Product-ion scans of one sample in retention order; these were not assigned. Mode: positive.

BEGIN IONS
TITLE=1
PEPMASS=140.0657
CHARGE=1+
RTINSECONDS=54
52.9864 169
55.0051 145
55.0423 142
58.0181 197
58.0512 55
58.9826 121
68.0373 110
71.0573 79
73.0699 50
79.0424 139
80.0109 55
81.0425 121
81.9452 58
82.9857 162
83.9389 61
84.0706 134
85.0281 99
90.0179 150
94.0347 128
95.0364 101
96.0305 327
96.0663 999
96.9203 173
97.0689 125
98.0808 63
99.0423 106
100.0188 106
100.8781 93
111.9753 19
112.0558 36
115.0406 109
116.0474 98
116.0588 19
117.0431 108
END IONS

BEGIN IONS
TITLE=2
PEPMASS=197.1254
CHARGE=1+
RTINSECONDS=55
70.0515 999
86.0877 88
94.9954 98
96.0725 135
100.0599 346
106.9061 35
108.0437 64
113.0902 105
125.0566 308
137.0864 50
141.0899 197
141.1263 281
154.0593 41
156.0660 67
156.9838 166
162.0948 36
168.0981 43
169.1156 663
170.1310 154
171.0625 80
172.0365 257
173.0513 36
END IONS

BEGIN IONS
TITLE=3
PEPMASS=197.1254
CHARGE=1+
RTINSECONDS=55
55.0432 139
56.0354 28
56.9291 40
57.0074 29
57.0567 22
58.0536 19
60.9968 47
65.0267 20
69.0553 54
70.0520 999
71.0212 47
71.0546 50
72.0504 20
72.0690 112
72.9224 37
77.0254 34
82.0508 20
83.0555 44
84.0345 70
84.0535 22
92.0395 24
95.0390 19
97.0227 29
97.0486 21
100.0599 45
108.0326 21
110.0677 21
115.0427 18
117.0399 20
122.0793 45
124.0976 78
135.0776 20
137.0668 22
154.0489 40
156.0572 18
179.0409 19
END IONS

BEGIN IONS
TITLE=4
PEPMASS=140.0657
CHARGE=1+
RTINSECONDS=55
52.9879 154
54.0229 79
55.0403 139
58.0511 91
59.9180 16
69.0560 16
71.0531 52
74.0809 38
81.0414 141
82.0469 70
83.0423 45
85.0263 23
85.0697 30
96.0650 999
96.9072 81
97.0115 19
97.0701 56
98.0512 70
99.0410 39
112.0042 51
112.0670 60
124.0596 53
137.9841 74
END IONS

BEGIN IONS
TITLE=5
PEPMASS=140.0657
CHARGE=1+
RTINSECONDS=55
52.9883 261
69.0195 195
69.0324 152
69.0600 129
81.0408 106
85.0232 34
85.0709 51
89.0261 95
95.0443 97
95.9890 41
96.0638 999
97.0674 34
98.0667 53
100.0076 38
106.0510 155
115.0387 104
END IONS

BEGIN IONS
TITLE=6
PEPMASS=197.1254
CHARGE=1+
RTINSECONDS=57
70.0536 999
71.0536 108
72.0693 321
82.0514 102
98.0433 159
100.0655 111
104.0347 86
124.0958 219
135.0740 38
137.0577 51
138.0398 80
141.0538 47
141.1208 266
151.0645 38
153.1212 62
169.1157 274
170.1190 276
171.0491 88
180.0856 158
END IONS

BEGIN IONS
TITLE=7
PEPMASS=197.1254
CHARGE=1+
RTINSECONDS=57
53.0275 41
54.9562 26
55.0433 242
56.0453 53
57.0454 36
57.0575 14
67.0284 11
70.0527 999
71.0213 18
71.0552 97
72.0692 136
79.0456 29
80.0348 18
80.0457 12
82.0488 23
84.0162 34
92.0363 18
95.0453 12
96.0344 12
97.0607 38
98.0320 20
107.0484 15
109.0372 22
110.0733 14
125.0980 12
126.0294 32
135.0754 26
139.0402 18
142.0430 12
142.9811 33
145.0562 13
153.0587 36
154.0529 15
156.0532 16
166.0351 19
169.0565 11
END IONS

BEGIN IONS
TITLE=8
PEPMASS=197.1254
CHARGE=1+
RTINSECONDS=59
55.0424 49
56.9539 50
68.0367 22
70.0534 999
71.0572 70
72.0694 230
73.0734 11
81.0222 12
94.0019 17
98.0473 127
99.0511 54
99.0771 10
100.0630 294
101.0643 31
109.0611 15
112.0995 13
124.0995 389
125.0967 58
127.0711 65
128.0757 20
134.9728 21
136.0404 18
137.0274 27
141.1248 170
141.9151 16
142.1284 33
143.0580 47
144.0892 12
152.0941 51
153.0478 29
154.0602 240
169.0773 37
169.1197 205
170.1152 29
180.0879 66
181.0686 24
END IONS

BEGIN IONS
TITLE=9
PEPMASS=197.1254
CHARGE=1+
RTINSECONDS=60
70.0563 999
72.0716 427
98.0498 170
100.0638 123
114.0002 80
124.1006 108
141.1286 107
142.1309 92
152.0961 66
169.1227 648
170.1229 144
180.0874 98
END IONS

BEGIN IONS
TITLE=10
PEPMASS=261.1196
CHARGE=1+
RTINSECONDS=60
70.0548 805
72.0716 120
91.0470 118
107.0364 123
120.0327 52
136.0635 999
137.0657 219
147.0262 114
154.0681 227
190.1075 142
197.0585 115
198.0416 73
218.0973 120
220.1170 28
221.0983 201
233.0502 76
233.1126 302
235.1399 115
END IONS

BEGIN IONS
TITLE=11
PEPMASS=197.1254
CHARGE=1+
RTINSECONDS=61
70.0530 737
72.0692 999
85.9906 148
98.0337 279
98.0478 106
100.0611 211
124.0989 52
141.1253 607
142.0546 256
152.0925 51
154.0566 212
169.1192 865
170.1204 141
180.0863 280
182.0152 164
END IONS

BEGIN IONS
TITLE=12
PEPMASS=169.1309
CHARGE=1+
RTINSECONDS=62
69.0341 187
70.0577 945
72.0688 303
109.0533 184
111.0230 105
111.0341 252
112.9771 83
114.9988 160
120.0359 285
123.0502 76
124.0965 999
125.1002 359
139.0214 71
141.0514 153
141.1267 305
142.1343 252
151.9722 153
151.9985 229
152.0626 74
END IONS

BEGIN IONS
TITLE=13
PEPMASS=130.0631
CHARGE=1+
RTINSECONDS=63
51.0130 601
53.0263 19
54.0220 30
58.0543 123
59.0637 16
62.9195 11
73.0128 71
74.0026 24
75.0134 68
77.0278 999
78.0233 61
78.0318 100
79.0350 47
89.0285 178
90.0359 45
102.0327 28
103.0441 63
104.0406 34
115.0400 48
116.0353 34
117.0421 21
END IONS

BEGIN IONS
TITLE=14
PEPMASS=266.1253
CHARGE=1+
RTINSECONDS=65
166.1831 443
195.0714 945
206.0706 785
223.0688 999
248.1029 368
250.0758 711
255.2138 319
257.8579 837
END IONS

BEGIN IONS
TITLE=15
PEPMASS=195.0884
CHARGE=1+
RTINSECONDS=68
55.0430 57
65.0276 22
69.0335 47
70.0565 31
71.0264 26
77.0269 52
80.0375 21
81.0323 32
89.0262 110
91.0402 21
92.0426 48
93.0448 30
97.0363 23
108.0345 21
113.0238 33
114.0351 34
115.0424 999
116.0465 102
116.8824 21
124.0795 20
125.0041 21
127.0442 44
128.0502 33
129.0466 42
136.0876 35
140.0367 309
141.0459 101
142.0504 58
149.0903 37
155.0644 25
167.0565 151
168.0620 78
169.0629 61
179.0485 33
182.0730 35
193.0673 47
END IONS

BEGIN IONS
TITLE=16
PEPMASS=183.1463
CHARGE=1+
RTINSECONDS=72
55.0065 135
70.0198 45
70.0542 999
71.0570 100
71.0736 79
72.0376 78
72.0705 65
96.0635 58
98.0472 17
103.0416 27
109.0729 102
110.0470 51
116.0796 43
127.0826 22
131.0716 42
138.1154 572
144.0323 14
155.0466 36
156.0708 33
156.1245 64
157.0726 28
168.0271 78
169.0601 57
171.0607 25
172.0443 53
END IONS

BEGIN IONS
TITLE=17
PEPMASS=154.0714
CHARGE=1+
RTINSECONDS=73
57.0153 23
70.0551 999
71.0562 22
86.0823 32
94.9994 45
98.0365 74
98.0463 52
99.0398 39
111.9895 15
112.0155 45
113.0092 33
113.0591 42
117.0552 36
126.0311 20
126.0668 126
127.0372 98
127.0733 40
129.0264 72
130.0493 11
137.0582 99
137.1087 19
138.1165 155
139.1215 75
END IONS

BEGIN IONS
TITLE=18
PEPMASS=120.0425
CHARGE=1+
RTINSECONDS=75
65.0395 165
66.0418 24
77.0408 18
91.0357 12
92.0505 706
93.0540 38
93.0693 17
94.0392 7
94.0594 14
95.0444 11
105.0685 9
120.0463 999
END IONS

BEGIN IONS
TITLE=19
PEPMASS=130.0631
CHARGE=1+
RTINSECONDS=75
51.0238 797
52.0257 66
53.0397 23
58.0671 47
63.0240 12
75.0233 61
77.0400 999
78.0431 101
79.0411 16
89.0388 10
90.0485 27
91.0423 29
91.0532 24
101.0372 33
102.0468 39
103.0553 161
117.0572 55
128.0476 48
END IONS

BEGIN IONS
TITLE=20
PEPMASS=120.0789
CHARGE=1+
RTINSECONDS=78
49.9936 34
51.0002 855
51.9938 44
52.0057 78
54.0086 71
62.9964 57
65.0154 325
66.0207 70
67.0022 46
76.0112 28
77.0132 999
78.0210 81
91.0275 167
92.0331 20
93.0276 35
103.0273 99
103.9930 30
104.0224 60
107.0297 46
118.0327 86
END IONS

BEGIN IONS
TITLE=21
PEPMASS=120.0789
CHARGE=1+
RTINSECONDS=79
53.0001 125
53.0191 74
54.9958 49
65.0171 861
66.0237 53
67.0088 14
67.0330 286
67.9144 95
67.9589 61
77.0157 999
79.0146 52
80.0260 67
91.0318 211
92.0237 165
94.0231 197
94.0431 98
95.0189 187
95.0364 204
103.0310 444
106.0162 127
107.0500 72
END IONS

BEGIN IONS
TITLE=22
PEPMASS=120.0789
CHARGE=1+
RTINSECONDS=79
51.0046 529
51.0460 20
52.0128 86
60.9631 57
65.0168 580
66.0242 501
67.0078 566
68.0851 32
77.0155 999
78.0090 130
78.0218 162
80.0293 221
102.0271 60
103.0287 63
END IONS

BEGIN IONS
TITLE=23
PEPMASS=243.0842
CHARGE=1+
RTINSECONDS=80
70.0583 507
84.0315 263
102.0367 637
104.0368 440
105.0588 186
120.0662 999
121.0558 169
129.0847 467
163.8841 149
173.0346 432
174.1090 110
188.1087 215
198.0563 630
200.0634 528
201.0678 661
225.0509 700
226.0396 175
END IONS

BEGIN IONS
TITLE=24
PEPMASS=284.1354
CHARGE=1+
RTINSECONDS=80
72.0684 108
115.0721 52
125.0547 33
130.0530 999
131.0564 299
132.0667 147
153.0519 104
167.0983 100
170.0468 38
226.1284 52
241.0935 49
255.0660 55
267.0916 168
268.1083 36
269.1238 17
END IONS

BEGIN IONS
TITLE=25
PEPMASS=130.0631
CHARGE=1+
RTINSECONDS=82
60.0589 242
72.0588 91
77.0167 624
78.9638 272
87.0216 122
89.9206 138
102.0094 133
103.0305 999
105.0507 166
117.0315 217
END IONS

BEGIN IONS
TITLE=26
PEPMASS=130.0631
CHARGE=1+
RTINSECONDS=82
58.9717 157
73.0058 253
77.0172 999
79.0345 213
91.0318 22
103.0313 714
104.0366 164
105.0063 76
105.0320 164
105.0447 118
114.9795 450
115.0352 191
115.9830 166
117.0307 67
117.1287 44
END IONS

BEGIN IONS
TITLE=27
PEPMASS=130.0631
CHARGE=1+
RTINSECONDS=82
51.0050 721
58.0467 198
65.0175 87
74.0017 19
77.0173 999
78.0206 105
89.0119 45
91.0285 56
101.0190 18
103.0309 90
104.0237 54
115.0309 23
117.0316 115
END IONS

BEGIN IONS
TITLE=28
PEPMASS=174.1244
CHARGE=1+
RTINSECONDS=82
55.0355 794
57.0502 186
58.0441 296
58.0536 155
59.0500 224
62.0416 409
70.0243 250
70.0455 748
71.0632 198
79.0347 188
82.0421 334
91.0343 412
96.0634 397
103.0306 165
105.0507 857
115.0287 482
117.0469 999
118.0476 295
119.0459 425
120.0540 314
122.0407 165
123.9348 116
129.0474 362
130.0414 294
132.0235 182
132.9541 232
133.0264 122
142.0523 491
146.0034 99
148.0840 120
156.1520 170
157.0779 368
158.0351 227
160.0777 184
172.0843 99
END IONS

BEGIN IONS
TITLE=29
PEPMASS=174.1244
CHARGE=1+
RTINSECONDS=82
51.0022 104
52.0053 72
53.0189 213
54.9979 61
55.0350 411
56.0006 88
56.0387 65
64.0098 66
65.0183 248
68.0292 71
70.0461 120
72.0605 112
77.0182 999
78.0279 186
83.9693 49
89.0177 157
91.0326 477
92.0015 48
103.0331 301
104.0248 364
105.0503 183
106.0388 194
108.0423 118
115.0307 176
116.0360 114
117.0406 160
118.0419 92
119.0490 123
130.0407 329
131.0414 242
131.0587 65
132.0238 114
132.0561 53
134.0725 68
143.0440 72
145.0612 171
END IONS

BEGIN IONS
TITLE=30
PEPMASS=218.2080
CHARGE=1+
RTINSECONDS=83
57.0589 999
58.0519 39
70.0529 478
71.0754 313
86.0471 95
88.0640 490
102.0782 859
106.0716 998
107.0806 119
117.0605 31
129.0516 63
130.0603 122
147.0396 118
150.0234 17
156.1608 109
174.0393 47
174.1027 49
193.1295 83
200.1856 602
201.1889 21
END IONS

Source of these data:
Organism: Antarctic bacteria
Mass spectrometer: Agilent QTOF
Preparation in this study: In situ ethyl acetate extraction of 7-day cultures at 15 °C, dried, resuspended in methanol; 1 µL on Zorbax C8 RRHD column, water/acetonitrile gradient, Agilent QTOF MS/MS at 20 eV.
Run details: treatment: sodium nitroprusside (SNP)
Data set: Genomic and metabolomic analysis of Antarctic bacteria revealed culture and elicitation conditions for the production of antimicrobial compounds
